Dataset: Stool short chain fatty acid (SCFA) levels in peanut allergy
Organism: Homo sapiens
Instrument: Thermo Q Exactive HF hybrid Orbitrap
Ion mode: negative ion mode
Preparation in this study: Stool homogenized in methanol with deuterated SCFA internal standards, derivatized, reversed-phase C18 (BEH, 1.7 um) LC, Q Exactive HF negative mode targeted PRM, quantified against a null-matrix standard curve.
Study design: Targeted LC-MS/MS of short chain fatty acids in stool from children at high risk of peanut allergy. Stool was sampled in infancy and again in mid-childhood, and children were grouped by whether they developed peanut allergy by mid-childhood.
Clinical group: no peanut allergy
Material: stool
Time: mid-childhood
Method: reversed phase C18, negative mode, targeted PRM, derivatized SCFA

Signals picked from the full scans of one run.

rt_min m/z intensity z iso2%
10.02 202.081 5.5e4 - -
10.02 219.071 5.5e4 - -
10.02 172.072 5.4e4 - -
10.02 364.128 5.1e4 - -
10.02 271.092 3.3e5 - -
10.02 306.065 5.6e4 - -
10.02 345.132 4.9e4 - -
10.03 153.049 6.5e4 - -
10.03 170.035 5.1e4 - -
10.03 166.025 4.9e4 - -
10.04 174.030 6.1e4 - -
10.05 198.067 5.0e4 - -
10.05 161.065 4.9e4 - -
10.07 255.110 5.7e4 - -
10.07 201.097 5.2e4 - -
10.10 321.132 5.7e4 - -
10.10 290.101 5.4e4 - -
10.10 311.101 4.9e4 - -
10.13 160.087 5.2e4 - -
10.14 277.009 4.9e4 - -
10.15 254.090 5.2e4 - -
10.17 153.049 5.5e4 - -
10.18 263.079 5.2e4 - -
10.18 233.154 5.3e4 - -
10.19 302.126 4.9e4 - -
10.21 392.159 5.0e4 - -
10.22 255.110 5.5e4 - -
10.22 211.039 5.2e4 - -
10.22 174.049 6.9e4 - -
10.24 264.074 6.5e4 - -
10.24 189.060 5.9e4 - -
10.24 165.030 5.1e4 - -
10.25 164.046 2.3e6 1 -
10.25 184.072 3.0e5 - -
10.25 210.052 9.3e4 - -
10.25 174.030 8.2e4 - -
10.25 185.057 8.1e4 - -
10.25 352.128 7.0e4 - -
10.25 198.051 6.1e4 - -
10.25 180.088 6.0e4 - -
10.25 308.100 5.5e4 - -
10.25 334.117 5.3e4 - -
10.25 299.101 5.0e4 - -
10.25 301.142 5.0e4 - -
10.26 304.116 9.1e4 - -
10.26 290.090 7.9e4 - -
10.26 198.067 6.8e4 - -
10.26 344.148 6.7e4 - -
10.26 356.148 6.4e4 - -
10.26 254.069 6.1e4 - -
10.26 301.117 6.1e4 - -
10.26 311.101 6.1e4 - -
10.26 244.103 5.8e4 - -
10.26 261.074 5.5e4 - -
10.26 285.122 5.4e4 - -
10.26 321.132 5.4e4 - -
10.26 354.143 5.2e4 - -
10.26 363.143 5.2e4 - -
10.26 281.090 5.0e4 - -
10.26 350.137 4.9e4 - -
10.27 170.035 5.9e4 - -
10.29 300.110 5.4e4 - -
10.31 264.992 1.1e5 - -
10.31 175.081 5.5e4 - -
10.31 166.025 4.9e4 - -
10.31 214.092 4.9e4 - -
10.32 170.056 3.1e5 - -
10.32 200.082 6.9e4 - -
10.32 349.153 6.8e4 - -
10.32 202.081 6.2e4 - -
10.32 255.110 6.0e4 - -
10.32 263.079 5.9e4 - -
10.32 345.132 5.9e4 - -
10.32 231.063 5.8e4 - -
10.32 156.077 5.7e4 - -
10.32 349.117 5.7e4 - -
10.32 268.105 5.7e4 - -
10.32 153.049 5.5e4 - -
10.32 315.133 5.4e4 - -
10.32 213.052 5.3e4 - -
10.32 263.115 5.2e4 - -
10.32 281.079 5.0e4 - -
10.33 358.127 7.6e4 - -
10.33 341.112 5.2e4 - -
10.36 227.057 5.0e4 - -
10.36 182.093 6.5e4 - -
10.36 268.132 5.5e4 - -
10.36 188.067 4.9e4 - -
10.37 156.040 9.7e4 - -
10.37 174.030 8.2e4 - -
10.37 180.060 7.9e4 - -
10.37 246.063 7.7e4 - -
10.37 159.040 7.5e4 - -
10.37 251.069 7.5e4 - -
10.37 163.098 7.4e4 - -
10.37 241.073 6.5e4 - -
10.37 265.106 6.4e4 - -
10.37 318.121 6.4e4 - -
10.37 209.083 6.3e4 - -
10.37 245.068 6.3e4 - -
